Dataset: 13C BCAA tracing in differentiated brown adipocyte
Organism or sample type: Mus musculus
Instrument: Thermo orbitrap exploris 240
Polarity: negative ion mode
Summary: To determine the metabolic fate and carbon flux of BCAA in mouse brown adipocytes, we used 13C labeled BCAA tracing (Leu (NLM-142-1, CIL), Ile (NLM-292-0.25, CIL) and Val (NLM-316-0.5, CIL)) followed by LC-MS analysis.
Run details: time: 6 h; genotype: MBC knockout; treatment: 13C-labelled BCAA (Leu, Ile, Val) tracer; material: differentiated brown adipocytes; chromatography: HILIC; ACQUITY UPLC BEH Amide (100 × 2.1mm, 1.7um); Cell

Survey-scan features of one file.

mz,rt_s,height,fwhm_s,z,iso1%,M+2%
255.9683,160,1.0e5,13,-,-,-
357.9823,160,8.8e4,17,-,-,-
247.9177,160,8.4e4,26,-,-,-
298.9626,160,6.8e4,14,-,-,-
212.9807,160,8.7e5,19,1,11,-
187.9605,160,1.9e5,19,-,-,-
86.9989,160,1.4e5,9,-,-,-
307.9420,160,1.3e5,16,-,-,-
215.0328,160,1.3e5,11,-,-,-
87.0295,160,1.2e5,9,-,-,-
138.9901,160,9.9e4,13,-,-,-
201.0709,160,9.6e4,10,-,-,-
401.8984,160,9.6e4,20,-,-,-
86.9900,160,7.9e4,17,-,-,-
202.9774,160,7.4e4,16,-,-,-
136.0882,160,6.9e4,22,-,-,-
202.0726,161,9.0e5,17,-,-,-
417.0027,161,2.4e5,19,-,-,-
86.0249,161,2.1e5,22,-,-,-
483.2732,161,1.6e5,16,1,31,-
432.9766,161,1.6e5,16,-,-,-
250.0570,161,1.3e5,9,-,-,-
195.9454,161,1.3e5,16,-,-,-
111.9472,161,8.6e4,44,-,-,-
197.0007,161,8.2e4,6,-,-,-
253.0403,161,8.0e4,30,-,-,-
126.0197,161,7.5e4,18,-,-,-
201.0070,161,7.0e4,19,-,-,-
87.0124,162,6.7e5,4,-,-,-
223.0824,162,4.7e5,10,-,-,-
171.0430,162,2.3e5,10,-,-,-
498.2896,162,2.3e5,16,-,-,-
300.9880,162,1.7e5,16,-,-,-
285.0106,162,1.3e5,13,-,-,-
289.9023,162,1.1e5,28,-,-,-
133.0782,162,1.1e5,21,-,-,-
134.0473,162,9.2e4,9,-,-,-
341.0405,162,9.0e4,35,-,-,-
297.9586,162,7.4e4,13,-,-,-
411.1507,162,6.3e4,13,-,-,-
195.0875,163,7.5e5,9,1,12,-
203.0862,163,3.4e5,18,-,-,-
202.0888,163,2.0e5,10,-,-,-
384.0981,163,1.1e5,12,-,-,-
173.0400,163,8.8e4,10,-,-,-
225.0366,163,8.8e4,4,-,-,-
214.9789,163,6.9e4,20,-,-,-
206.9438,163,6.3e4,9,-,-,-
198.0621,163,6.2e4,5,-,-,-
105.0193,164,2.4e5,10,-,-,-
239.0774,164,2.2e5,10,-,-,-
99.0087,164,1.5e5,9,-,-,-
391.9821,164,1.0e5,20,-,-,-
160.9413,164,9.0e4,22,-,-,-
247.0896,164,8.7e4,21,-,-,-
410.9856,164,6.6e4,12,-,-,-
374.8793,164,6.5e4,26,-,-,-
254.9655,165,2.2e5,22,-,-,-
163.0400,165,1.5e5,10,-,-,-
176.0023,165,1.2e5,12,-,-,-
257.0155,165,8.1e4,21,-,-,-
322.0466,165,7.8e4,44,-,-,-
339.9425,165,7.0e4,22,-,-,-
204.9466,165,6.9e4,22,-,-,-
96.9601,165,6.5e4,8,-,-,-
202.0853,166,8.1e5,12,1,8,-
87.0124,166,5.6e5,4,-,-,-
240.0362,166,4.9e5,52,-,-,-
202.0871,166,3.7e5,10,1,17,-
481.2574,166,3.1e5,15,-,-,-
87.0143,166,2.9e5,6,-,-,-
87.0041,166,2.8e5,7,-,-,-
267.0722,166,2.1e5,12,-,-,-
202.0903,166,2.1e5,10,-,-,-
237.0553,166,1.2e5,18,-,-,-
87.0315,166,9.8e4,9,-,-,-
285.1193,166,8.3e4,12,-,-,-
87.0211,166,8.2e4,12,-,-,-
87.0168,166,2.3e5,12,-,-,-
165.0782,166,1.9e5,15,-,-,-
199.0137,166,1.7e5,19,-,-,-
295.0864,166,1.5e5,11,-,-,-
194.0071,166,8.5e4,10,-,-,-
339.1292,166,8.1e4,14,-,-,-
282.0468,166,7.7e4,13,-,-,-
84.0091,167,4.6e5,6,1,12,-
229.9451,167,7.8e4,22,-,-,-
87.0228,167,6.3e4,9,-,-,-
127.0013,168,2.7e5,15,-,-,-
272.9931,168,1.3e5,20,-,-,-
229.0204,168,1.2e5,11,-,-,-
251.0410,168,8.3e4,7,-,-,-
482.2607,168,7.4e4,12,-,-,-
281.9845,169,3.5e5,21,-,-,-
112.0041,169,2.0e5,48,-,-,-
364.9630,169,1.1e5,22,-,-,-
115.9990,169,8.1e4,30,-,-,-
443.0893,169,7.0e4,21,-,-,-
137.0916,170,9.1e5,8,-,-,-
294.0833,170,6.8e5,10,-,-,-
237.0617,170,4.5e5,20,1,11,-
244.9981,170,2.1e5,20,-,-,-
225.9268,170,1.6e5,44,-,-,-
180.0302,170,1.1e5,39,-,-,-
304.0053,170,9.6e4,9,-,-,-
202.1110,170,7.8e4,9,-,-,-
307.0674,170,6.9e4,13,-,-,-
269.0628,171,4.8e5,11,-,-,-
177.0227,171,3.1e5,18,-,-,-
279.0100,171,1.8e5,16,-,-,-
113.9914,171,1.5e5,13,-,-,-
87.0195,171,1.5e5,20,-,-,-
202.1007,171,7.1e4,18,-,-,-
212.0750,171,6.4e4,60,-,-,-
242.0438,172,4.4e5,10,-,-,-
244.0408,172,1.5e5,9,-,-,-
161.0455,172,1.3e5,22,-,-,-
147.0663,172,9.9e4,19,-,-,-
159.1027,172,6.3e4,12,-,-,-
114.0197,172,3.3e5,11,-,-,-
262.0570,172,2.2e5,25,-,-,-
88.0040,172,1.5e5,24,-,-,-
253.0315,172,1.4e5,49,-,-,-
218.9887,172,1.0e5,11,-,-,-
134.0472,172,8.3e4,4,-,-,-
193.0256,172,8.3e4,29,-,-,-
202.0638,172,7.4e4,17,-,-,-
284.2678,172,6.2e4,32,-,-,-
184.9858,173,1.3e5,22,-,-,-
96.0091,173,7.7e4,33,-,-,-
171.1391,173,6.4e4,35,-,-,-
199.0225,174,7.1e4,34,-,-,-
185.0223,175,2.5e5,15,-,-,-
418.0689,175,9.6e4,11,-,-,-
187.0194,175,7.8e4,23,-,-,-
212.0413,175,6.5e4,15,-,-,-
251.0150,176,1.6e5,17,-,-,-
71.0139,177,2.1e5,27,-,-,-
203.0325,177,1.0e5,19,-,-,-
182.0129,177,6.2e4,9,-,-,-
159.0299,177,7.0e5,10,1,8,-
99.0088,177,4.4e5,24,1,7,-
283.1037,177,4.2e5,11,1,13,-
289.1018,177,8.2e4,19,-,-,-
281.2488,177,6.3e4,23,-,-,-
112.9880,178,5.8e5,21,-,-,-
129.0194,178,2.6e5,27,-,-,-
166.0146,178,1.5e5,25,-,-,-
258.0833,178,1.4e5,10,-,-,-
241.0930,178,1.3e5,11,-,-,-
101.9809,178,1.1e5,27,-,-,-
165.0054,178,7.0e4,7,-,-,-
307.0300,178,6.1e4,7,-,-,-
116.9286,179,4.7e5,24,-,-,-
282.0094,179,1.7e5,7,-,-,-
199.0381,179,1.3e5,5,-,-,-
293.0548,179,1.1e5,7,-,-,-
279.0348,179,1.0e5,5,-,-,-
203.0232,179,6.9e4,26,-,-,-
84.0091,180,3.7e5,22,-,-,-
198.0351,180,2.5e5,8,-,-,-
173.0819,180,1.0e5,11,-,-,-
238.0934,180,8.7e4,11,-,-,-
239.9702,180,8.2e4,27,-,-,-
179.0351,180,7.4e4,16,-,-,-
275.1251,180,6.4e4,12,-,-,-
142.0203,181,2.0e5,23,-,-,-
320.0738,181,1.5e5,7,-,-,-
143.0714,181,1.2e5,13,-,-,-
76.0396,181,7.3e5,8,-,-,-
159.0299,181,7.1e5,14,-,-,-
106.0411,181,2.1e5,35,-,-,-
257.0781,181,2.1e5,7,-,-,-
128.0176,181,9.7e4,8,-,-,-
95.0251,181,8.8e4,32,-,-,-
259.0437,181,8.5e4,21,-,-,-
201.0349,181,7.1e4,12,-,-,-
117.0194,182,7.2e5,24,-,-,-
199.0380,182,2.0e5,7,-,-,-
91.0400,182,2.0e5,11,-,-,-
243.0962,182,1.7e5,15,-,-,-
332.1467,182,1.6e5,10,-,-,-
365.1173,182,8.8e4,15,-,-,-
178.0439,182,7.6e4,27,-,-,-
237.0437,182,6.9e4,10,-,-,-
288.0895,182,6.6e4,13,-,-,-
117.0558,183,2.8e5,7,-,-,-
158.0611,183,1.3e5,32,-,-,-
202.0269,183,6.4e4,44,-,-,-
122.0726,184,6.1e5,8,-,-,-
223.0201,184,2.7e5,20,1,11,-
254.9612,184,1.5e5,17,-,-,-
314.9281,184,1.1e5,17,-,-,-
281.0892,184,8.3e4,7,-,-,-
503.2070,184,7.9e4,6,-,-,-
287.0862,185,4.3e5,15,-,-,-
156.9909,185,3.8e5,21,-,-,-
300.0397,185,1.2e5,11,-,-,-
309.1083,185,1.2e5,10,-,-,-
485.1602,185,9.7e4,12,1,32,-
